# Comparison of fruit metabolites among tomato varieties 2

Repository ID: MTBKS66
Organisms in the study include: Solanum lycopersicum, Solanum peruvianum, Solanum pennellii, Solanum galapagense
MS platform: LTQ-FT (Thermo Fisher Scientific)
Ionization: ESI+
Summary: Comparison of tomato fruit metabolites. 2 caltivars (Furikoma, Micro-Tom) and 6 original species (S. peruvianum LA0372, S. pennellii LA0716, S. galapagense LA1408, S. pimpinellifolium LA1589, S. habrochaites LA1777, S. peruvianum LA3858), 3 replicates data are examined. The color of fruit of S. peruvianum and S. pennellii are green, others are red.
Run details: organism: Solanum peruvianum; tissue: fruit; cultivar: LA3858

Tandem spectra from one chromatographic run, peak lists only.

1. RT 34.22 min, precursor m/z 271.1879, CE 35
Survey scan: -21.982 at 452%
[76.978, 35]
[137.082, 79]
[171.175, 87]
[172.991, 66]
[174.858, 66]
[197.142, 191]
[207.098, 29]
[209.136, 34]
[221.196, 62]
[225.004, 40]
[228.218, 162]
[243.287, 125]
[246.978, 38]
[253.152, 999]
[256.249, 91]

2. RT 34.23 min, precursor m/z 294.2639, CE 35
[249.068, 999]

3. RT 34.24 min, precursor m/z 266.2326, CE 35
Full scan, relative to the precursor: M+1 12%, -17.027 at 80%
[166.130, 153]
[167.183, 93]
[173.991, 119]
[194.989, 26]
[202.049, 561]
[203.234, 57]
[209.035, 23]
[222.237, 21]
[223.122, 26]
[225.149, 22]
[238.051, 999]
[239.092, 62]
[248.246, 72]
[249.219, 177]
[250.192, 24]
[251.158, 27]
[258.253, 40]

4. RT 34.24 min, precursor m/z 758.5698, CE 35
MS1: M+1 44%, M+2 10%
[223.273, 64]
[263.080, 87]
[407.054, 36]
[478.761, 34]
[496.297, 999]
[498.058, 41]
[500.099, 23]
[502.349, 451]
[520.504, 103]
[575.519, 291]
[674.429, 54]
[716.066, 144]
[740.442, 237]
[741.263, 108]

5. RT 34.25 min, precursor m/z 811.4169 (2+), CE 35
[456.176, 23]
[666.210, 123]
[666.978, 30]
[671.494, 22]
[680.328, 557]
[681.076, 146]
[722.876, 118]
[723.643, 54]
[728.133, 107]
[736.794, 999]
[737.482, 402]
[788.499, 329]
[789.466, 25]
[793.216, 41]
[793.915, 71]
[801.883, 28]
[994.386, 25]
[995.492, 42]
[1065.420, 53]
[1066.509, 103]
[1067.536, 35]
[1164.482, 72]
[1165.523, 201]
[1166.545, 64]
[1221.662, 45]
[1222.542, 86]
[1223.578, 33]
[1359.700, 24]

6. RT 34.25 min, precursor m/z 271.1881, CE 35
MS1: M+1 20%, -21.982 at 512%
[101.107, 49]
[127.048, 117]
[147.190, 76]
[157.103, 117]
[205.104, 21]
[207.178, 104]
[214.758, 21]
[221.271, 34]
[225.223, 72]
[244.165, 25]
[253.160, 999]
[254.241, 56]

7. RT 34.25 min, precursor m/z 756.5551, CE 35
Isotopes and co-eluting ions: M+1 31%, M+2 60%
[443.660, 89]
[478.534, 468]
[496.303, 999]
[500.519, 204]
[502.261, 299]
[513.337, 503]
[518.615, 289]
[545.237, 689]
[550.379, 303]
[575.274, 62]
[594.305, 109]
[615.638, 108]
[627.015, 408]
[627.986, 95]
[634.477, 487]
[644.128, 295]
[650.856, 191]
[656.180, 282]
[682.457, 191]
[683.210, 102]
[695.309, 247]
[696.377, 592]
[697.336, 108]
[704.628, 360]
[710.068, 331]
[724.899, 289]
[738.540, 787]
[739.260, 486]

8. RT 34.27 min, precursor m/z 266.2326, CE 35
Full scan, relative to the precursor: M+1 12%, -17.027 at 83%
[166.043, 42]
[174.031, 38]
[202.056, 165]
[238.017, 350]
[249.089, 999]
[257.718, 37]

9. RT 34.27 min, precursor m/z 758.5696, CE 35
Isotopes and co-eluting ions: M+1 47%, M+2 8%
[325.106, 74]
[478.420, 458]
[496.444, 145]
[502.353, 999]
[575.722, 22]
[608.421, 69]
[666.055, 40]
[700.845, 154]
[740.122, 198]

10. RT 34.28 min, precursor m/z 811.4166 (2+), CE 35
[308.256, 21]
[456.155, 22]
[666.215, 110]
[667.009, 41]
[672.085, 21]
[679.824, 72]
[680.469, 460]
[681.394, 27]
[723.062, 145]
[727.744, 29]
[728.541, 41]
[736.824, 999]
[737.612, 217]
[788.494, 200]
[789.448, 23]
[793.487, 64]
[794.205, 36]
[994.408, 23]
[995.505, 29]
[1065.584, 43]
[1066.474, 58]
[1067.604, 31]
[1164.784, 72]
[1165.587, 171]
[1166.495, 62]
[1221.494, 30]
[1222.577, 77]
[1223.621, 32]

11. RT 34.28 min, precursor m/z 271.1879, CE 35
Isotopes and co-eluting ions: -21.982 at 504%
[109.113, 60]
[146.947, 35]
[158.096, 81]
[164.876, 54]
[186.794, 96]
[200.890, 140]
[211.088, 77]
[213.162, 74]
[217.241, 83]
[224.847, 408]
[229.096, 139]
[234.955, 36]
[243.148, 183]
[253.210, 999]

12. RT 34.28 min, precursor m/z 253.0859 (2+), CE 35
[95.033, 20]
[105.143, 24]
[129.178, 123]
[151.014, 999]
[168.165, 20]
[169.140, 24]
[193.845, 28]
[197.263, 29]
[225.292, 42]
[234.992, 53]
[238.166, 236]
[239.083, 53]

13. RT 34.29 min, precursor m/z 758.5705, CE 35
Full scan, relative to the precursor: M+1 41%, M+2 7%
[266.747, 83]
[283.157, 187]
[478.686, 152]
[496.436, 775]
[502.410, 999]
[519.149, 55]
[520.207, 324]
[573.280, 144]
[575.613, 186]
[592.425, 64]

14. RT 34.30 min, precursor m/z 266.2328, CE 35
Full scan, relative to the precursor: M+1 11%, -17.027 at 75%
[138.074, 26]
[166.039, 96]
[167.182, 60]
[173.957, 66]
[202.066, 424]
[203.111, 22]
[223.025, 47]
[237.937, 659]
[239.103, 20]
[248.989, 999]
[258.255, 28]

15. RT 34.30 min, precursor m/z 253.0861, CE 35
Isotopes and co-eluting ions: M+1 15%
[128.999, 77]
[147.149, 26]
[151.083, 999]
[152.086, 60]
[167.148, 70]
[185.186, 27]
[190.037, 26]
[197.187, 35]
[225.111, 159]
[235.148, 49]
[238.207, 200]
[239.150, 21]

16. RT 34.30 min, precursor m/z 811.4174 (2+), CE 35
[308.207, 23]
[538.245, 23]
[666.183, 119]
[666.889, 59]
[680.240, 501]
[680.948, 130]
[722.305, 28]
[723.078, 207]
[727.780, 32]
[728.626, 41]
[736.758, 999]
[737.502, 380]
[788.507, 230]
[789.489, 27]
[793.625, 93]
[794.362, 36]
[801.838, 23]
[802.503, 24]
[994.571, 32]
[995.420, 37]
[1065.514, 48]
[1066.464, 76]
[1164.720, 133]
[1165.618, 168]
[1166.528, 53]
[1221.670, 40]
[1222.534, 79]
[1223.544, 25]

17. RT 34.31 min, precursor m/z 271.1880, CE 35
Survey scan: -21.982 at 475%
[88.991, 56]
[127.135, 74]
[135.150, 73]
[144.866, 34]
[147.160, 59]
[149.082, 79]
[156.887, 41]
[169.088, 32]
[205.000, 38]
[225.165, 91]
[230.025, 22]
[234.916, 107]
[239.056, 65]
[243.093, 45]
[252.018, 67]
[253.187, 999]

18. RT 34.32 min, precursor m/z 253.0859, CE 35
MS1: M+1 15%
[103.002, 51]
[129.034, 98]
[151.084, 999]
[152.117, 75]
[179.201, 28]
[197.227, 76]
[198.093, 27]
[211.185, 20]
[225.243, 58]
[226.247, 30]
[238.045, 180]
[238.978, 28]

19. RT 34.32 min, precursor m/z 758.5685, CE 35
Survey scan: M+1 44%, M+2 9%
[341.139, 63]
[478.333, 999]
[495.122, 104]
[496.300, 601]
[502.470, 821]
[574.402, 125]
[575.666, 49]
[599.375, 50]
[611.916, 97]
[614.449, 82]
[615.255, 128]
[711.825, 162]

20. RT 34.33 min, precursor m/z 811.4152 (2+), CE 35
[308.289, 29]
[456.245, 21]
[665.897, 56]
[666.506, 140]
[680.220, 475]
[680.992, 127]
[722.805, 105]
[723.441, 39]
[728.354, 47]
[736.769, 999]
[737.468, 325]
[788.530, 223]
[789.569, 22]
[793.245, 63]
[794.033, 80]
[801.871, 27]
[802.477, 30]
[994.355, 28]
[995.451, 25]
[1065.401, 53]
[1066.454, 86]
[1067.529, 21]
[1164.464, 72]
[1165.550, 181]
[1166.546, 64]
[1221.547, 31]
[1222.507, 96]
[1223.567, 33]

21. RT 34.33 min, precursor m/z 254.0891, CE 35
[91.086, 25]
[102.976, 34]
[107.065, 88]
[129.155, 101]
[130.155, 86]
[146.944, 20]
[151.049, 999]
[152.135, 982]
[152.973, 42]
[167.946, 31]
[180.194, 104]
[185.149, 22]
[195.053, 45]
[198.254, 63]
[211.805, 43]
[226.152, 215]
[236.071, 44]
[238.234, 44]
[239.248, 170]
[240.067, 38]

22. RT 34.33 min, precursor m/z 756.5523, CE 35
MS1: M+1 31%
[396.189, 68]
[459.386, 59]
[476.493, 248]
[478.370, 314]
[496.422, 881]
[500.370, 999]
[518.261, 198]
[544.350, 139]
[552.374, 92]
[573.564, 206]
[584.570, 153]
[620.390, 211]
[712.385, 173]
[726.390, 92]
[738.240, 146]

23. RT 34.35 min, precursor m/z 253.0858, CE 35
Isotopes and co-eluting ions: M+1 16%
[105.048, 22]
[129.154, 206]
[151.126, 999]
[151.997, 42]
[169.025, 32]
[179.193, 23]
[180.173, 26]
[185.207, 56]
[225.093, 135]
[238.118, 244]

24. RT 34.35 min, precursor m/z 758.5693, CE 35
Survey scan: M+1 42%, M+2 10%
[478.421, 161]
[496.338, 999]
[502.523, 637]
[520.218, 96]
[554.526, 168]
[574.297, 68]
[575.402, 508]
[617.579, 99]
[716.642, 67]
[736.315, 297]
[740.084, 143]

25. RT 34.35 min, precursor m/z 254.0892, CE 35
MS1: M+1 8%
[108.144, 25]
[130.117, 80]
[151.090, 505]
[152.067, 999]
[153.128, 48]
[181.175, 27]
[183.072, 31]
[184.148, 29]
[198.053, 66]
[226.226, 136]
[227.026, 33]
[238.030, 37]
[239.183, 59]

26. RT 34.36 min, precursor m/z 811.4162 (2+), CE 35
[308.221, 21]
[456.328, 21]
[666.225, 126]
[666.926, 54]
[680.357, 593]
[681.480, 24]
[722.766, 137]
[723.467, 50]
[728.058, 68]
[736.785, 999]
[737.471, 328]
[780.450, 21]
[788.312, 142]
[788.975, 79]
[793.608, 96]
[794.526, 35]
[801.863, 21]
[994.418, 23]
[995.505, 42]
[1065.396, 53]
[1066.528, 90]
[1164.485, 81]
[1165.527, 181]
[1166.520, 76]
[1221.805, 24]
[1222.587, 72]
[1223.464, 30]
[1359.726, 25]

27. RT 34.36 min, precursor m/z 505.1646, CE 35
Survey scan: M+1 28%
[184.181, 191]
[253.213, 999]
[273.273, 146]
[274.132, 222]
[308.328, 75]
[313.121, 61]
[319.241, 58]
[332.055, 60]
[336.405, 153]
[340.359, 66]
[366.284, 76]
[377.131, 164]
[383.893, 82]
[402.302, 161]
[418.336, 88]
[430.946, 144]
[441.413, 101]
[444.370, 913]
[445.450, 799]
[460.362, 195]
[462.157, 156]
[469.509, 78]
[470.386, 59]
[473.009, 306]
[478.249, 66]
[486.707, 804]
[487.506, 181]
[496.728, 88]

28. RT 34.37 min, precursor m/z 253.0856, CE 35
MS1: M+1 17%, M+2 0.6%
[105.039, 20]
[129.131, 89]
[151.047, 999]
[152.103, 88]
[169.204, 32]
[196.942, 45]
[225.280, 69]
[238.198, 115]
[239.144, 24]

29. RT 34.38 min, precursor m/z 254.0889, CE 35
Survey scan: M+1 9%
[103.089, 23]
[128.995, 57]
[151.094, 882]
[152.158, 999]
[153.072, 32]
[166.188, 31]
[180.171, 25]
[186.071, 78]
[198.022, 70]
[226.020, 189]
[238.122, 36]
[239.229, 343]
[240.146, 67]

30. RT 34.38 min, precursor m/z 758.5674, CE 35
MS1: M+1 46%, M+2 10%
[249.084, 128]
[281.064, 30]
[382.338, 93]
[478.686, 446]
[496.271, 413]
[497.299, 26]
[502.281, 999]
[520.261, 398]
[523.027, 45]
[573.339, 534]
[575.439, 134]
[740.935, 285]
